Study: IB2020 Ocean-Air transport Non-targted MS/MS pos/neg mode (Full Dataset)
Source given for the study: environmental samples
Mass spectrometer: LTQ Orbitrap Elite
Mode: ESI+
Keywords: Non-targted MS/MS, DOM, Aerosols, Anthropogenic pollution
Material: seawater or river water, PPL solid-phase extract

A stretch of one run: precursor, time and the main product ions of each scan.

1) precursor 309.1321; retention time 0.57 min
54.9073 ... 4
71.9412 ... 4
80.9471 ... 34
90.9758 ... 6
95.0999 ... 4
164.9198 ... 11
166.9150 ... 10
180.8931 ... 13
182.8903 ... 6
219.2501 ... 4
221.1505 ... 4
270.7165 ... 4
302.0153 ... 4
309.1289 ... 100

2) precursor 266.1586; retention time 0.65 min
73.0276 ... 2
101.0591 ... 1
103.0381 ... 2
147.0640 ... 1
175.0588 ... 1
248.0891 ... 1
266.1552 ... 100

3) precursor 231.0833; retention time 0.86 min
70.0645 ... 1
146.0796 ... 1
171.0767 ... 1
171.1149 ... 1
185.0942 ... 1
185.1299 ... 1
189.0892 ... 1
199.0551 ... 1
203.0673 ... 1
203.1051 ... 1
203.1416 ... 1
213.0868 ... 2
213.1248 ... 1
231.0822 ... 100

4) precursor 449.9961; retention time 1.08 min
59.0598 ... 21
171.0757 ... 2
187.1068 ... 4
188.0697 ... 4
193.0553 ... 3
220.0416 ... 6
221.0489 ... 54
264.0300 ... 9
265.0384 ... 100
390.0820 ... 2
432.0920 ... 4
432.1370 ... 6
433.1232 ... 3
449.9957 ... 20

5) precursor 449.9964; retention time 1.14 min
59.0604 ... 22
187.1068 ... 3
188.0689 ... 5
193.0549 ... 3
194.0266 ... 3
220.0424 ... 4
221.0489 ... 57
264.0299 ... 6
265.0384 ... 100
404.1010 ... 2
404.1414 ... 2
432.0930 ... 4
432.1399 ... 5
449.9949 ... 21

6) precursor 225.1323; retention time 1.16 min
57.0329 ... 9
75.0433 ... 8
89.0588 ... 100
101.0587 ... 81
107.0693 ... 41
119.0693 ... 16
133.0849 ... 13
145.0847 ... 27
151.0952 ... 13
163.0953 ... 23
181.0934 ... 6
207.0394 ... 6
207.0751 ... 9
225.1285 ... 60

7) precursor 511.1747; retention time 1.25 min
131.0331 ... 29
165.0129 ... 35
191.0281 ... 24
199.0588 ... 54
215.0648 ... 55
217.0690 ... 56
231.0831 ... 26
233.0753 ... 39
243.0854 ... 41
261.0951 ... 43
269.1003 ... 23
287.1106 ... 100
493.1647 ... 52
511.1798 ... 54

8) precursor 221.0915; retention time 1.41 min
130.0645 ... 4
157.0754 ... 2
158.0591 ... 10
165.0537 ... 12
175.0856 ... 100
179.1055 ... 11
203.0811 ... 3
203.1033 ... 2
204.0641 ... 4
221.0924 ... 52

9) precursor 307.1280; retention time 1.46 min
185.1360 ... 1
245.0909 ... 1
245.1276 ... 2
247.1082 ... 1
261.0860 ... 2
261.1238 ... 2
262.1064 ... 1
263.1382 ... 2
279.0981 ... 2
279.1332 ... 1
289.0823 ... 4
289.1176 ... 18
290.1019 ... 1
307.1286 ... 100

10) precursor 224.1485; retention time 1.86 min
136.0742 ... 16
164.0690 ... 23
164.1058 ... 23
178.0854 ... 52
178.1212 ... 16
180.1004 ... 25
188.1061 ... 14
192.0638 ... 24
196.0604 ... 36
196.0949 ... 39
206.0428 ... 26
206.0784 ... 100
206.1156 ... 53
206.1528 ... 20

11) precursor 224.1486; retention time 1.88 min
164.0703 ... 24
164.1065 ... 21
178.0495 ... 20
178.0852 ... 57
180.1016 ... 18
188.1058 ... 24
192.0641 ... 17
196.0600 ... 24
196.0745 ... 15
196.0965 ... 35
206.0433 ... 32
206.0791 ... 100
206.1146 ... 50
206.1534 ... 24

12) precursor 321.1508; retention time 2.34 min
303.1401 ... 78
304.1440 ... 7
321.1499 ... 100

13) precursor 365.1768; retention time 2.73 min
347.1657 ... 43
348.1702 ... 6
365.1757 ... 100

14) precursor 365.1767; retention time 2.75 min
347.1264 ... 1
347.1657 ... 44
348.1704 ... 6
365.1756 ... 100

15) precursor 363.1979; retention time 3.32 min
305.1555 ... 1
363.1968 ... 100

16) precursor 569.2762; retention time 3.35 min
393.2072 ... 2
437.2332 ... 11
438.2369 ... 2
569.2747 ... 100

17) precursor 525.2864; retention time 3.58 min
524.2737 ... 12
525.2861 ... 100

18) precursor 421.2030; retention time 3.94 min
420.2361 ... 1
421.1949 ... 100
421.2371 ... 53

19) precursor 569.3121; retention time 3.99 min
569.3110 ... 100

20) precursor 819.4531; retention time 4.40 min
819.4500 ... 100
819.5793 ... 5
819.6422 ... 3

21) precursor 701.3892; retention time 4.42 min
701.3879 ... 100

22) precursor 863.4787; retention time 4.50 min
863.4759 ... 100
863.6157 ... 5
863.6840 ... 4

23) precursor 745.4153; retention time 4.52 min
745.4138 ... 100

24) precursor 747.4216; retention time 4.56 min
746.4174 ... 100
747.4199 ... 90

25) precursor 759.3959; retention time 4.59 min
349.1830 ... 1
363.1613 ... 1
393.2089 ... 1
407.1902 ... 1
701.3867 ... 1
702.3892 ... 1
759.3943 ... 100

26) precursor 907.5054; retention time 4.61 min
907.5016 ... 100
907.6567 ... 3
907.7245 ... 3

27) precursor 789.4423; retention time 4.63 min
789.4405 ... 100
789.5646 ... 4
789.6224 ... 3

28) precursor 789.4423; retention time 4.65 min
789.4398 ... 100
789.5639 ... 4
789.6205 ... 4

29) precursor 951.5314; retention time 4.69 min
951.5281 ... 100
951.6910 ... 5
951.7682 ... 4

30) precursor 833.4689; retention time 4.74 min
833.4661 ... 100
833.5993 ... 5
833.6633 ... 4

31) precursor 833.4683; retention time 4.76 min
833.4651 ... 100
833.5989 ... 3
833.6622 ... 3

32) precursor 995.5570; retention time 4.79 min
995.5535 ... 100
995.7288 ... 4
995.8103 ... 3

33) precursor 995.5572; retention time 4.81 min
133.0853 ... 4
995.5547 ... 100

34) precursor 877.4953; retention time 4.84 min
877.4912 ... 100
877.6333 ... 5
877.7039 ... 4

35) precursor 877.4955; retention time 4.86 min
481.2604 ... 1
877.4913 ... 100

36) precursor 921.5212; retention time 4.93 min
921.5180 ... 100
921.6757 ... 3
921.7469 ... 3

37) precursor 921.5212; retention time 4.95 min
921.5184 ... 100
921.7473 ... 4

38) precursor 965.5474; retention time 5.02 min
965.5439 ... 100
965.7075 ... 6
965.7893 ... 4

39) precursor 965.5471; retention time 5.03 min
965.5441 ... 100
965.7083 ... 5

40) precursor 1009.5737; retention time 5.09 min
1009.5695 ... 100
1009.8304 ... 3

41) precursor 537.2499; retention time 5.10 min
89.0592 ... 1
107.0247 ... 1
133.0846 ... 1
151.0509 ... 1
537.2430 ... 100

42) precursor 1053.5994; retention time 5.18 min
1053.5955 ... 100

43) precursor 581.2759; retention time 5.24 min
89.0593 ... 1
133.0847 ... 1
581.2685 ... 100

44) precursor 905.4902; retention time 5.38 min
58.9740 ... 1
89.0589 ... 2
109.9724 ... 1
212.9068 ... 1
316.2165 ... 2
377.1482 ... 1
481.2547 ... 2
525.2791 ... 2
526.2809 ... 1
628.3917 ... 1
734.1881 ... 1
829.1772 ... 1
885.6260 ... 1
905.4904 ... 100

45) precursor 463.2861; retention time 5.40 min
58.0646 ... 53
123.1160 ... 68
140.1423 ... 100
359.1671 ... 27

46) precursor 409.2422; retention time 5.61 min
215.1264 ... 100
243.1014 ... 8
259.1511 ... 10
297.0684 ... 8
299.1268 ... 7
313.1404 ... 9
317.1381 ... 9
327.1580 ... 8
331.1540 ... 12
345.1688 ... 10
349.1250 ... 8
377.1199 ... 12
377.1621 ... 8
391.1801 ... 18

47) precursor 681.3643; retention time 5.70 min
681.3634 ... 100
681.5087 ... 3

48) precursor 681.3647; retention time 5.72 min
681.3622 ... 100

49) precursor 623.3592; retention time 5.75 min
89.0588 ... 1
623.3577 ... 100

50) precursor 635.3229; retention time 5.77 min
481.2592 ... 67
482.2629 ... 4
635.3206 ... 100

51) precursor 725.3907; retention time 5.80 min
349.1841 ... 1
725.3891 ... 100

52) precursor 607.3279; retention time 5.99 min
607.3260 ... 100

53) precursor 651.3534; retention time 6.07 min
651.3520 ... 100

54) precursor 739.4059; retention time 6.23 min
739.4044 ... 100
739.5182 ... 3
739.5680 ... 3

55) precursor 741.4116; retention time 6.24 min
101.1214 ... 1
112.9919 ... 1
174.9866 ... 1
230.1519 ... 1
267.8399 ... 1
300.0873 ... 1
349.7325 ... 1
373.7458 ... 1
489.5262 ... 1
583.9229 ... 1
587.6928 ... 1
650.3699 ... 1
692.7944 ... 1
741.4108 ... 100

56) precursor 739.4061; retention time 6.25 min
738.4323 ... 2
739.4036 ... 100

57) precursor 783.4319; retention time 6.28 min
783.4304 ... 100

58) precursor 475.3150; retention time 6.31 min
276.1939 ... 5
457.3013 ... 5
475.3167 ... 100

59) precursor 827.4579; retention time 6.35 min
827.4566 ... 100
827.6511 ... 3

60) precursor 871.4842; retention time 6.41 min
184.0721 ... 1
344.2310 ... 1
393.2068 ... 1
437.2320 ... 1
481.2543 ... 1
525.2717 ... 1
871.4818 ... 100

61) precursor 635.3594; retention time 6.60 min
635.3580 ... 100

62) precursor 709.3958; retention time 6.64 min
323.2557 ... 2
709.3939 ... 100

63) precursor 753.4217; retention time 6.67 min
753.4193 ... 100

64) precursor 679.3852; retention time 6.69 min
477.2254 ... 1
679.3832 ... 100

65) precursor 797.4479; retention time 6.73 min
797.4457 ... 100

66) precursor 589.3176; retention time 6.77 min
166.1213 ... 2
349.1794 ... 1
375.1261 ... 1
510.6653 ... 1
539.3458 ... 3
557.3550 ... 11
589.3146 ... 100

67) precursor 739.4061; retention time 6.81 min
739.4041 ... 100
739.5676 ... 3

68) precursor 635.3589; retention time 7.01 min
635.3571 ... 100

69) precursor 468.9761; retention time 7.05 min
169.0120 ... 5
171.1368 ... 3
174.0664 ... 12
175.0741 ... 5
186.0146 ... 2
300.9696 ... 1
324.0606 ... 1
326.9494 ... 1
327.0471 ... 1
342.0710 ... 1
468.9746 ... 100

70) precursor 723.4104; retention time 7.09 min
723.4086 ... 100

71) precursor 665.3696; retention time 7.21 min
665.3677 ... 100

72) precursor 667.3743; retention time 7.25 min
666.3706 ... 100
667.3736 ... 93

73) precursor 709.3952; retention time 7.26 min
507.2729 ... 1
709.3934 ... 100

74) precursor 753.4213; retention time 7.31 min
753.4189 ... 100
753.5878 ... 3

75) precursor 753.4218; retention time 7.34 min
753.4195 ... 100

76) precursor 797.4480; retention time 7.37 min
797.4465 ... 100
797.5735 ... 4
797.6296 ... 4

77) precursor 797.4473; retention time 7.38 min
797.4446 ... 100
797.5733 ... 3
797.6277 ... 3

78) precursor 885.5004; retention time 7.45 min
169.9184 ... 1
885.4963 ... 100

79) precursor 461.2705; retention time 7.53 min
460.2570 ... 38
461.2684 ... 100

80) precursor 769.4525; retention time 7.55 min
393.2086 ... 1
769.4515 ... 100

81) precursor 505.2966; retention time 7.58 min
504.2820 ... 31
505.2939 ... 100

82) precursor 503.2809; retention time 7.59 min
503.2794 ... 100

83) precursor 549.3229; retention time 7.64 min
548.3080 ... 12
549.3149 ... 100

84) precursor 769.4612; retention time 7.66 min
51.9013 ... 10
60.0431 ... 10
65.0591 ... 11
144.9752 ... 11
222.8937 ... 13
314.8325 ... 12
386.0480 ... 13
428.5071 ... 12
514.8315 ... 12
710.4332 ... 44
769.4560 ... 100

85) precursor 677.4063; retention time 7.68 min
481.2549 ... 1
677.4036 ... 100

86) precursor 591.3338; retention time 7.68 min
591.3316 ... 100

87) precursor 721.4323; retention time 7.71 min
525.2853 ... 1
721.4303 ... 100

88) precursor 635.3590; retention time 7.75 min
104.1059 ... 1
184.0720 ... 2
635.3552 ... 100

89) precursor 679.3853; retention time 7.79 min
463.2504 ... 1
679.3856 ... 100

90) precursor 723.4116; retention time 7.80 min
507.2736 ... 1
723.4088 ... 100

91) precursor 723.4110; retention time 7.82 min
723.4106 ... 100
